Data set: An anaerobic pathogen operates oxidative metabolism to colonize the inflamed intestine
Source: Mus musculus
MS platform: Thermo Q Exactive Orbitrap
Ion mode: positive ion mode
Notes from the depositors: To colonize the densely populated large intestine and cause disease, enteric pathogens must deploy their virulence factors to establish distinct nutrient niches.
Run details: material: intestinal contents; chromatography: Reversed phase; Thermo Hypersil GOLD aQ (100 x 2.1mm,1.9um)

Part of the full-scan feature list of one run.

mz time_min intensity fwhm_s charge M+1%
84.0380 0.88 2.3e6 1 - -
112.1120 0.88 2.2e6 5 - -
92.0430 0.88 1.4e6 2 - -
139.9879 0.88 1.2e6 4 - -
140.9957 0.88 8.7e5 4 - -
161.9696 0.88 8.1e5 5 - -
202.6288 0.88 7.7e5 7 - -
83.0151 0.88 4.6e6 2 - -
111.5190 0.88 3.0e6 4 - -
308.2178 0.88 1.5e6 5 - -
274.9146 0.88 1.1e6 4 - -
275.2077 0.88 8.9e5 7 - -
282.0057 0.88 8.6e5 5 - -
249.0881 0.88 7.4e5 3 - -
184.9856 0.89 7.8e6 4 1 6
91.5050 0.89 1.7e6 4 - -
257.9393 0.89 1.2e6 4 - -
72.0808 0.89 1.2e6 6 - -
173.6262 0.89 7.6e5 8 - -
99.5124 0.89 8.8e6 5 - -
116.9618 0.89 5.8e6 3 - -
299.9636 0.89 4.2e6 4 - -
100.5101 0.89 3.4e6 5 - -
111.0201 0.89 3.3e6 5 1 9
100.9671 0.89 2.5e6 4 - -
103.0504 0.89 1.8e6 5 - -
98.9615 0.89 9.7e5 4 - -
117.9697 0.89 8.5e5 4 - -
260.0101 0.89 8.4e5 4 - -
178.1081 0.89 7.8e5 5 - -
116.9718 0.90 1.7e6 5 - -
145.9545 0.90 1.1e6 4 - -
94.5439 0.90 9.2e5 2 - -
171.1002 0.90 7.4e5 6 - -
91.0062 0.90 4.6e6 5 - -
257.9770 0.90 4.1e6 5 - -
195.6211 0.90 3.6e6 6 - -
143.9591 0.90 3.0e6 4 - -
84.0380 0.90 2.9e6 2 - -
241.9641 0.90 1.8e6 5 - -
276.9476 0.90 1.7e6 4 - -
268.9478 0.90 1.3e6 5 - -
72.0090 0.90 1.0e6 4 - -
202.9705 0.90 9.6e5 2 - -
129.9792 0.90 9.1e5 5 - -
286.9584 0.90 9.1e5 6 - -
171.0434 0.90 8.6e5 5 - -
84.0118 0.90 7.8e6 3 - -
243.9972 0.90 5.6e6 5 - -
243.0003 0.90 5.6e6 4 1 10
86.9931 0.90 3.1e6 6 - -
258.9371 0.90 3.0e6 4 - -
280.9930 0.90 2.3e6 5 - -
152.1106 0.90 1.7e6 6 - -
92.5226 0.90 1.4e6 5 - -
200.1030 0.90 1.1e6 5 - -
228.6138 0.90 1.0e6 5 - -
119.0140 0.90 9.8e5 4 - -
124.0437 0.90 9.7e5 4 - -
312.9202 0.90 8.7e5 4 - -
140.9617 0.90 8.3e5 5 - -
224.9898 0.91 3.9e6 4 1 9
142.5896 0.91 1.9e6 6 - -
283.0260 0.91 1.3e6 5 - -
337.9691 0.91 8.9e5 4 1 33
263.9331 0.91 8.8e5 5 - -
353.9467 0.91 1.5e6 4 1 25
240.9671 0.91 1.4e6 5 - -
91.0144 0.91 1.2e6 3 - -
398.9058 0.91 9.8e5 5 - -
140.5261 0.91 9.4e5 3 - -
425.9520 0.91 8.4e5 3 - -
130.0862 0.92 4.7e6 1 - -
198.9400 0.92 4.1e6 5 1 15
149.9529 0.92 2.5e6 5 - -
182.9624 0.92 1.9e6 4 - -
75.0324 0.92 1.4e6 5 - -
151.9497 0.92 1.3e6 6 - -
153.9485 0.92 1.1e6 5 - -
196.1227 0.92 8.7e5 4 - -
95.0441 0.92 7.3e6 5 - -
84.0380 0.92 3.7e6 2 - -
216.9507 0.92 3.5e6 5 1 13
200.9731 0.92 3.0e6 4 - -
214.9175 0.92 1.9e6 4 - -
72.0279 0.92 1.8e6 5 - -
261.1557 0.92 1.5e6 4 - -
71.5295 0.92 1.4e6 4 - -
204.5850 0.92 1.1e6 3 - -
154.0362 0.92 9.9e5 5 - -
136.0082 0.92 9.2e5 4 - -
130.5220 0.92 8.4e5 4 - -
201.9738 0.92 7.7e5 4 - -
219.9845 0.92 7.7e5 5 - -
91.0247 0.92 7.6e5 3 - -
94.5457 0.93 6.6e6 5 - -
83.0151 0.93 6.0e6 4 1 5
169.0459 0.93 6.0e6 5 1 7
143.9969 0.93 5.5e6 5 - -
266.0160 0.93 5.4e6 5 1 15
91.0279 0.93 3.4e6 5 - -
234.1448 0.93 2.9e6 4 1 12
218.9837 0.93 2.7e6 5 - -
218.1500 0.93 2.5e6 4 - -
139.5273 0.93 2.4e6 5 - -
92.5414 0.93 2.1e6 5 - -
118.0348 0.93 2.1e6 4 - -
97.9915 0.93 1.8e6 4 - -
92.0431 0.93 1.7e6 4 - -
88.0235 0.93 1.6e6 4 - -
105.0033 0.93 1.6e6 5 - -
112.0868 0.93 1.5e6 6 - -
423.9547 0.93 1.4e6 4 - -
156.5926 0.93 1.3e6 5 - -
255.9440 0.93 1.1e6 5 - -
156.0142 0.93 1.1e6 4 - -
117.5760 0.93 1.1e6 3 - -
309.9743 0.93 1.0e6 5 - -
113.9636 0.93 9.7e5 8 - -
220.9812 0.93 9.0e5 3 - -
247.1400 0.93 8.4e5 4 - -
244.9978 0.93 7.9e5 4 - -
79.5198 0.93 7.9e5 3 - -
95.5458 0.93 7.5e5 4 - -
88.9530 0.93 7.4e5 5 - -
71.0291 0.93 8.5e6 2 - -
99.5313 0.93 4.9e6 5 - -
94.5470 0.93 4.2e6 5 - -
102.9703 0.93 3.9e6 5 - -
146.0299 0.93 3.3e6 5 - -
70.5143 0.93 1.5e6 4 - -
190.9794 0.93 1.5e6 5 - -
153.0394 0.93 1.4e6 5 - -
80.0347 0.93 1.0e6 5 - -
141.0509 0.93 9.6e5 3 - -
84.0348 0.93 9.1e5 4 - -
276.1553 0.93 8.0e5 3 - -
170.0466 0.93 7.7e5 5 - -
206.6188 0.93 7.6e5 7 - -
92.0436 0.94 1.9e6 3 - -
248.1605 0.94 1.8e6 3 - -
89.5453 0.94 1.4e6 4 - -
102.5709 0.94 1.3e6 3 - -
232.1405 0.94 9.7e5 6 - -
112.0127 0.94 9.3e5 5 - -
244.1292 0.94 8.9e5 4 - -
192.9763 0.94 8.8e5 5 - -
204.1344 0.94 4.1e6 4 1 12
116.0706 0.94 2.2e6 4 - -
163.1078 0.94 1.2e6 3 - -
275.1712 0.94 1.1e6 4 - -
251.1601 0.94 1.1e6 6 - -
129.1022 0.94 9.8e5 2 - -
73.0278 0.94 7.9e5 5 - -
309.1655 0.94 6.1e6 3 1 13
133.0972 0.94 3.7e6 3 - -
168.0768 0.94 2.6e6 3 - -
224.1317 0.94 9.5e5 2 - -
127.0027 0.94 9.2e5 5 - -
129.5761 0.94 8.8e5 2 - -
156.0769 0.95 3.6e6 5 1 6
111.0120 0.95 2.5e6 2 - -
160.0843 0.95 1.5e6 3 - -
189.1710 0.95 9.4e5 3 - -
238.1550 0.96 1.3e6 4 - -
215.0878 0.96 1.1e6 3 - -
266.9274 0.96 1.0e6 2 - -
320.1645 0.96 7.8e5 4 - -
204.9571 0.96 4.9e6 1 1 4
318.9373 0.96 1.7e6 2 1 20
386.9246 0.96 1.1e6 2 1 26
291.9764 0.96 9.8e5 2 - -
334.9151 0.96 9.6e5 2 - -
268.9605 0.96 8.0e5 2 - -
237.0697 0.96 7.9e5 2 - -
163.1442 0.96 7.6e5 2 - -
177.9962 0.97 1.0e6 3 - -
161.1285 0.97 9.9e5 6 - -
131.5736 0.97 8.9e5 3 - -
298.1873 0.97 8.1e5 2 - -
130.0864 0.97 7.9e6 2 - -
288.9221 0.97 1.6e6 2 - -
152.9472 0.97 1.1e6 2 - -
204.9571 0.97 5.3e6 1 1 4
272.9444 0.97 5.1e6 2 1 12
340.9318 0.97 3.1e6 2 1 12
408.9192 0.97 2.4e6 2 1 15
220.9347 0.97 2.2e6 3 - -
288.9182 0.97 1.5e6 3 1 11
82.0269 0.97 1.1e6 4 - -
476.9068 0.98 1.7e6 2 1 15
544.8943 0.98 1.3e6 2 1 26
424.8930 0.98 1.0e6 2 1 13
356.9055 0.98 1.0e6 2 - -
612.8816 0.98 9.3e5 2 - -
331.1475 0.98 8.6e5 3 - -
492.8812 0.98 8.0e5 2 - -
560.8688 0.98 7.8e5 2 - -
395.0390 0.99 1.1e6 2 - -
155.0792 0.99 8.6e5 3 - -
169.0949 0.99 5.0e6 3 1 6
327.0515 0.99 2.3e6 2 - -
634.8761 0.99 2.2e6 2 1 13
207.0508 0.99 1.3e6 3 - -
343.0255 0.99 1.2e6 2 - -
463.0264 0.99 8.6e5 2 - -
854.8123 0.99 7.6e5 2 - -
430.9138 1.00 7.5e6 3 1 8
446.8877 1.00 6.4e6 3 1 6
498.9012 1.00 4.9e6 2 1 9
191.0768 1.00 4.5e6 3 - -
566.8887 1.00 3.2e6 2 1 10
582.8626 1.00 3.1e6 2 1 9
650.8500 1.00 2.3e6 2 1 11
259.0642 1.00 1.7e6 3 1 7
718.8373 1.00 1.6e6 2 1 14
702.8634 1.00 1.6e6 2 1 12
598.8365 1.00 1.4e6 2 - -
786.8249 1.00 1.3e6 2 - -
770.8508 1.00 1.1e6 2 - -
666.8239 1.00 1.1e6 2 - -
355.0575 1.00 1.1e6 3 - -
734.8114 1.00 1.0e6 2 1 17
802.7988 1.00 8.5e5 2 - -
838.8383 1.00 8.4e5 2 - -
178.0588 1.00 7.6e5 3 - -
189.1599 1.00 8.8e6 3 1 10
294.9390 1.00 8.2e6 3 1 5
378.9002 1.00 7.8e6 3 1 6
310.9128 1.00 7.1e6 3 1 4
258.8994 1.00 5.3e6 3 1 4
106.9506 1.00 4.5e6 3 - -
514.8753 1.00 4.1e6 2 1 8
122.9245 1.00 3.6e6 3 - -
394.8742 1.00 2.8e6 3 1 6
462.8616 1.00 2.7e6 2 - -
326.8867 1.00 2.4e6 3 - -
530.8492 1.00 1.7e6 2 1 10
190.9120 1.00 1.4e6 3 - -
287.0702 1.00 9.5e5 3 - -
306.1035 1.00 7.8e5 4 - -
175.1442 1.00 7.6e5 3 - -
197.1010 1.01 5.9e6 3 1 7
246.1812 1.01 4.3e6 5 - -
174.9381 1.01 3.9e6 3 - -
219.0830 1.01 3.8e6 3 1 8
156.1497 1.01 2.3e6 2 1 8
213.0749 1.01 2.0e6 3 1 7
235.0568 1.01 1.5e6 3 - -
255.9780 1.01 7.9e5 3 - -
328.0855 1.01 7.4e5 3 - -
188.1758 1.01 8.2e6 2 1 9
266.1598 1.01 2.7e6 2 1 13
420.8848 1.01 1.6e6 2 - -
504.8463 1.01 1.3e6 2 - -
268.1631 1.01 9.7e5 4 - -
274.8732 1.01 7.7e5 3 - -
352.8974 1.01 2.3e6 2 - -
368.8714 1.01 2.1e6 2 - -
436.8589 1.01 1.8e6 2 - -
234.8938 1.01 1.5e6 2 - -
284.9100 1.01 1.4e6 2 - -
248.8706 1.01 1.4e6 2 - -
488.8723 1.01 1.3e6 2 - -
288.2280 1.01 1.3e6 2 - -
572.8337 1.01 9.1e5 2 - -
452.8327 1.01 8.4e5 2 - -
556.8598 1.01 8.3e5 2 - -
384.8452 1.01 8.1e5 2 - -
438.8560 1.01 7.5e5 2 - -
640.8207 1.01 7.5e5 2 - -
302.2437 1.02 7.5e6 2 1 16
216.9228 1.02 6.1e6 2 - -
162.6166 1.02 4.6e6 1 2 18
357.2494 1.02 4.3e6 1 1 18
232.8967 1.02 4.0e6 2 - -
80.9484 1.02 3.3e6 2 - -
265.1117 1.02 2.9e6 2 - -
96.9220 1.02 2.2e6 2 - -
373.2443 1.02 2.0e6 2 - -
218.9198 1.02 1.8e6 2 - -
112.8956 1.02 1.5e6 2 - -
218.0426 1.02 1.3e6 3 - -
300.8840 1.02 1.2e6 2 - -
370.2311 1.02 1.2e6 1 - -
82.9454 1.02 1.1e6 2 - -
267.9780 1.02 8.9e5 2 - -
354.8945 1.02 8.2e5 2 - -
370.8686 1.02 7.8e5 2 - -
179.1285 1.02 5.6e6 1 - -
170.0424 1.02 3.0e6 1 - -
105.1040 1.02 2.2e6 1 - -
150.0139 1.02 1.6e6 3 - -
199.9907 1.02 1.1e6 2 - -
281.9936 1.02 1.1e6 2 - -
202.0476 1.02 7.8e5 2 - -
134.0189 1.03 1.7e6 2 - -
186.0738 1.03 1.6e6 3 - -
120.0032 1.03 1.4e6 2 - -
229.9802 1.03 1.0e6 2 - -
193.9827 1.03 9.2e5 2 - -
219.0266 1.03 5.8e6 2 1 6
233.0422 1.03 3.8e6 1 - -
178.0087 1.03 2.3e6 3 - -
214.0063 1.03 2.2e6 2 - -
169.9859 1.03 1.6e6 2 - -
207.9983 1.03 1.5e6 2 - -
341.1431 1.03 1.1e6 4 - -
164.0294 1.03 1.1e6 2 - -
205.1911 1.03 8.9e5 1 - -
271.0399 1.03 8.8e5 3 - -
185.9598 1.03 8.5e5 2 - -
192.0243 1.04 4.7e6 2 - -
120.1019 1.04 4.5e6 3 - -
105.1041 1.04 3.3e6 2 - -
156.0268 1.04 2.7e6 2 - -
285.0556 1.04 1.4e6 1 - -
152.0221 1.04 1.1e6 1 - -
381.0793 1.04 1.1e6 3 - -
104.3765 1.04 1.1e6 2 - -
154.0475 1.04 9.4e5 1 - -
235.0302 1.04 8.9e5 2 - -
312.1277 1.04 7.8e5 2 - -
179.1285 1.04 8.1e6 2 2 23
187.1260 1.04 4.1e6 2 2 23
169.0584 1.04 3.6e6 1 - -
136.0482 1.04 3.2e6 1 - -
198.0850 1.04 2.7e6 1 - -
284.1215 1.04 2.7e6 2 - -
205.0683 1.04 2.2e6 2 - -
155.0428 1.04 2.2e6 1 - -
270.0696 1.04 2.1e6 2 - -
293.0842 1.04 1.8e6 2 - -
245.0743 1.04 1.7e6 2 - -
144.6178 1.04 1.6e6 2 - -
186.0164 1.04 1.4e6 1 - -
233.0632 1.04 1.4e6 3 - -
123.5942 1.04 1.3e6 8 - -
133.0595 1.04 1.3e6 1 - -
219.0476 1.04 1.2e6 2 - -
188.0353 1.04 1.2e6 2 - -
103.8386 1.04 1.1e6 2 - -
263.0737 1.04 1.1e6 2 - -
185.0324 1.04 1.1e6 1 - -
358.1219 1.04 1.1e6 1 - -
298.1372 1.04 1.0e6 1 - -
328.1866 1.04 9.4e5 2 - -
214.0588 1.04 8.9e5 1 - -
194.6497 1.04 8.3e5 2 - -
142.0476 1.04 8.2e5 1 - -
399.1436 1.04 8.1e5 1 - -
265.0893 1.04 7.8e5 2 - -
76.0394 1.04 4.8e6 2 - -
213.0482 1.04 4.5e6 2 - -
527.1583 1.04 3.3e6 2 1 23
329.2182 1.04 3.2e6 2 1 16
133.0608 1.04 3.1e6 2 - -
365.1054 1.04 3.1e6 2 - -
284.0852 1.04 2.6e6 2 - -
244.1656 1.04 2.3e6 2 - -
271.1036 1.04 1.9e6 2 - -
146.0812 1.04 1.8e6 2 - -
309.1654 1.04 1.8e6 2 - -
379.1209 1.04 1.8e6 2 - -
338.2203 1.04 1.6e6 1 - -
137.0710 1.04 1.6e6 2 - -
689.2108 1.04 1.6e6 2 - -
253.1295 1.04 1.3e6 2 - -
273.1191 1.04 1.3e6 2 - -
303.1662 1.04 1.2e6 2 - -
224.1129 1.04 1.2e6 2 - -
335.0947 1.04 1.2e6 4 - -
286.1397 1.04 1.2e6 2 - -
225.1233 1.04 1.2e6 2 - -
371.1172 1.04 1.0e6 4 - -
257.0743 1.04 1.0e6 3 - -
347.1671 1.04 1.0e6 2 - -
504.1796 1.04 1.0e6 2 - -
145.5767 1.04 9.7e5 2 - -
439.1421 1.04 9.6e5 3 - -
189.0369 1.04 9.4e5 2 - -
398.1282 1.04 9.2e5 2 - -
383.2286 1.04 8.7e5 1 - -
447.2561 1.04 8.7e5 1 - -
188.1156 1.04 8.2e5 4 - -
328.1250 1.04 8.2e5 2 - -
137.5974 1.04 7.6e5 2 - -
363.1872 1.04 7.5e5 3 - -
304.1613 1.04 7.4e5 2 - -
185.1286 1.04 7.4e5 3 - -
203.1503 1.05 8.4e6 2 1 9
276.1554 1.05 5.6e6 2 1 14
106.0499 1.05 4.4e6 2 - -
159.0765 1.05 3.7e6 2 - -
377.1665 1.05 2.9e6 3 1 15
259.1400 1.05 2.7e6 2 1 22
301.1505 1.05 2.6e6 6 - -
274.1872 1.05 2.5e6 2 - -
333.1767 1.05 2.4e6 2 - -
405.1727 1.05 2.3e6 2 - -
